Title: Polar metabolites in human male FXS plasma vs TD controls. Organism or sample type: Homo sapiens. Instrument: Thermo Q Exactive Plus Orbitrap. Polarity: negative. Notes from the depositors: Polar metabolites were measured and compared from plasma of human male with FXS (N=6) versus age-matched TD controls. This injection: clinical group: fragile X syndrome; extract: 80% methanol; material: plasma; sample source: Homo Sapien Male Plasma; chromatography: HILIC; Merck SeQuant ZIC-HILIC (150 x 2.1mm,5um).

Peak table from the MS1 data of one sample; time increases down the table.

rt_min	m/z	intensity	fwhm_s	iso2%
11.80	158.035	6.9e4	13	-
11.83	240.871	4.6e5	16	-
11.83	318.848	1.4e5	16	-
11.83	172.949	1.1e5	12	-
11.83	315.849	9.2e4	14	-
11.83	314.848	7.4e4	14	-
11.83	238.870	3.2e5	16	-
11.83	237.871	3.0e5	16	-
11.85	234.872	3.1e5	14	-
11.85	236.870	1.9e5	16	-
11.85	364.890	8.4e4	50	-
11.87	242.873	1.9e5	16	-
11.90	286.912	3.8e5	57	-
11.90	159.113	1.8e5	17	-
11.90	288.909	1.6e5	80	-
11.90	386.034	1.5e5	11	-
11.92	172.969	1.0e5	10	-
11.95	294.889	2.2e5	109	-
12.00	172.965	1.1e5	7	-
12.00	158.035	8.7e4	19	-
12.00	158.071	8.0e4	16	-
12.02	203.057	8.0e4	6	-
12.04	371.869	9.1e4	110	-
12.04	372.866	6.6e4	124	-
12.07	94.976	1.5e5	10	-
12.07	124.006	7.2e4	62	-
12.09	133.051	4.1e5	12	-
12.12	140.045	9.0e4	22	-
12.12	132.019	8.8e4	17	-
12.12	76.003	8.0e4	14	-
12.12	104.024	7.4e4	19	-
12.12	94.040	7.2e4	13	-
12.12	149.035	7.1e4	51	-
12.14	311.902	2.3e5	129	-
12.14	172.969	1.2e5	9	-
12.16	370.869	3.7e5	106	-
12.16	137.940	1.5e5	54	-
12.16	172.949	1.1e5	12	-
12.19	133.051	5.0e5	6	-
12.19	293.891	3.3e5	129	-
12.19	89.013	1.1e5	19	-
12.19	135.019	1.1e5	38	-
12.19	146.054	1.0e5	12	-
12.19	156.951	9.9e4	130	-
12.19	169.051	9.9e4	12	-
12.19	98.035	8.8e4	23	-
12.19	191.093	8.1e4	52	-
12.19	172.051	6.9e4	12	-
12.19	162.959	6.8e4	59	-
12.19	177.041	6.8e4	19	-
12.19	118.004	6.7e4	7	-
12.19	180.077	6.5e4	22	-
12.21	312.899	1.5e5	124	-
12.24	94.982	1.7e5	13	-
12.31	172.969	1.4e5	7	-
12.31	172.949	1.2e5	9	-
12.33	172.951	1.0e5	6	-
12.38	193.090	8.0e4	87	-
12.41	76.003	7.8e4	10	-
12.41	94.987	6.8e4	7	-
12.41	188.093	6.4e4	7	-
12.43	174.961	2.7e5	130	-
12.43	178.061	1.2e5	33	-
12.45	131.035	5.5e5	7	-
12.45	156.943	4.7e5	132	-
12.45	167.057	6.6e4	45	-
12.48	94.992	3.4e5	7	-
12.48	203.088	6.8e4	16	-
12.48	366.053	6.6e4	122	-
12.48	313.931	6.6e4	126	-
12.50	379.031	6.6e4	19	-
12.53	155.946	6.8e5	132	-
12.53	94.976	1.8e5	9	-
12.53	151.117	1.3e5	17	-
12.53	320.063	1.4e5	14	-
12.55	131.034	6.7e5	26	-
12.55	133.051	5.3e5	22	-
12.55	137.046	1.3e5	12	-
12.55	165.077	1.1e5	23	-
12.55	172.051	7.8e4	30	-
12.55	187.073	7.0e4	6	-
12.55	218.068	6.8e4	13	-
12.57	313.186	1.8e5	19	-
12.57	177.041	9.5e4	17	-
12.57	397.041	8.4e4	21	-
12.57	100.003	7.9e4	59	-
12.57	178.072	7.3e4	65	-
12.57	118.050	7.0e4	45	-
12.57	321.060	6.7e4	19	-
12.60	91.029	7.7e5	55	-
12.60	233.924	5.7e5	122	-
12.60	199.073	8.6e4	38	-
12.60	185.090	7.8e4	19	-
12.62	154.061	1.1e5	135	-
12.62	190.062	1.0e5	10	-
12.62	217.073	7.6e4	19	-
12.67	109.003	1.1e5	27	-
12.69	234.921	4.1e5	119	-
12.69	94.976	1.5e5	9	-
12.72	94.992	3.8e5	7	-
